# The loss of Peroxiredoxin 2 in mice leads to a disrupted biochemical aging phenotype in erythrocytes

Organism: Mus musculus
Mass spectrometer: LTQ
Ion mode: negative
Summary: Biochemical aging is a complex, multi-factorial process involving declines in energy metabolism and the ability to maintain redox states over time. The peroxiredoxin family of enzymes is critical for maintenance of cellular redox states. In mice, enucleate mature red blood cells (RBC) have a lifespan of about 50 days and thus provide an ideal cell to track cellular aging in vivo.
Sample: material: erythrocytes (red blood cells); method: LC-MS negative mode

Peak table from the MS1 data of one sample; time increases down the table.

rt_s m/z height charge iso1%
264 321.5 1.6e3 - -
264 437.8 1.5e3 - -
265 436.7 2.2e3 - -
265 425.5 2.2e3 - -
265 479.7 2.1e3 - -
265 251.7 2.0e3 - -
265 387.9 2.0e3 - -
265 515.5 1.9e3 - -
265 546.5 1.8e3 - -
265 475.4 1.7e3 - -
265 650.3 1.7e3 - -
265 460.0 1.6e3 - -
265 454.0 1.6e3 - -
265 638.2 1.5e3 - -
265 560.7 1.5e3 - -
265 324.8 4.2e3 - -
265 373.6 2.3e3 - -
265 417.4 2.2e3 - -
265 498.9 1.9e3 - -
265 458.9 1.6e3 - -
265 463.9 1.5e3 - -
265 419.3 2.1e3 - -
265 523.5 1.9e3 - -
265 453.1 1.7e3 - -
265 386.3 1.7e3 - -
265 503.5 1.6e3 - -
265 445.3 1.6e3 - -
265 506.9 1.5e3 - -
266 206.3 6.0e3 - -
266 387.0 2.5e3 - -
266 474.2 2.4e3 - -
266 350.9 2.3e3 - -
266 412.9 2.2e3 - -
266 488.3 2.0e3 - -
266 583.6 2.0e3 - -
266 357.8 1.5e3 - -
266 418.7 4.7e3 - -
266 314.8 3.2e3 - -
266 363.7 2.5e3 - -
266 444.4 1.8e3 - -
266 287.5 1.6e3 - -
267 370.7 3.0e3 - -
267 322.6 2.7e3 - -
267 302.2 2.7e3 - -
267 443.2 2.3e3 - -
267 234.4 2.0e3 - -
267 395.4 2.0e3 - -
267 679.4 1.8e3 - -
267 239.1 1.1e4 1 19
267 262.3 4.0e3 - -
267 366.9 2.4e3 - -
267 396.9 2.3e3 - -
267 348.3 2.3e3 - -
267 428.8 2.3e3 - -
267 368.2 2.1e3 - -
267 336.9 2.0e3 - -
267 584.3 1.6e3 - -
267 457.5 1.5e3 - -
268 524.4 2.3e3 - -
268 424.5 2.2e3 - -
268 413.4 1.6e3 - -
268 473.8 1.6e3 - -
268 393.7 1.6e3 - -
268 493.4 1.5e3 - -
268 420.6 1.5e3 - -
268 361.9 1.5e3 - -
268 439.6 2.3e3 - -
268 252.6 2.3e3 - -
268 448.5 2.0e3 - -
268 344.7 1.7e3 - -
268 263.1 1.7e3 - -
268 409.7 1.6e3 - -
269 325.0 4.8e3 - -
269 252.1 2.2e3 - -
269 474.6 1.6e3 - -
269 517.7 1.5e3 - -
269 122.3 1.0e4 - -
269 242.5 5.7e3 - -
269 501.7 3.1e3 - -
269 524.0 2.8e3 - -
269 371.1 2.0e3 - -
269 630.2 1.5e3 - -
269 346.0 1.5e3 - -
269 356.9 9.1e3 - -
269 372.7 4.8e3 - -
269 345.0 3.3e3 - -
269 455.8 2.7e3 - -
269 558.6 2.2e3 - -
269 418.9 2.2e3 - -
269 359.0 2.0e3 - -
269 369.3 1.9e3 - -
269 500.8 1.9e3 - -
269 258.3 1.8e3 - -
269 292.4 1.8e3 - -
269 308.3 1.8e3 - -
269 606.5 1.7e3 - -
269 511.4 1.7e3 - -
269 509.2 1.5e3 - -
269 498.6 1.5e3 - -
270 417.4 2.7e3 - -
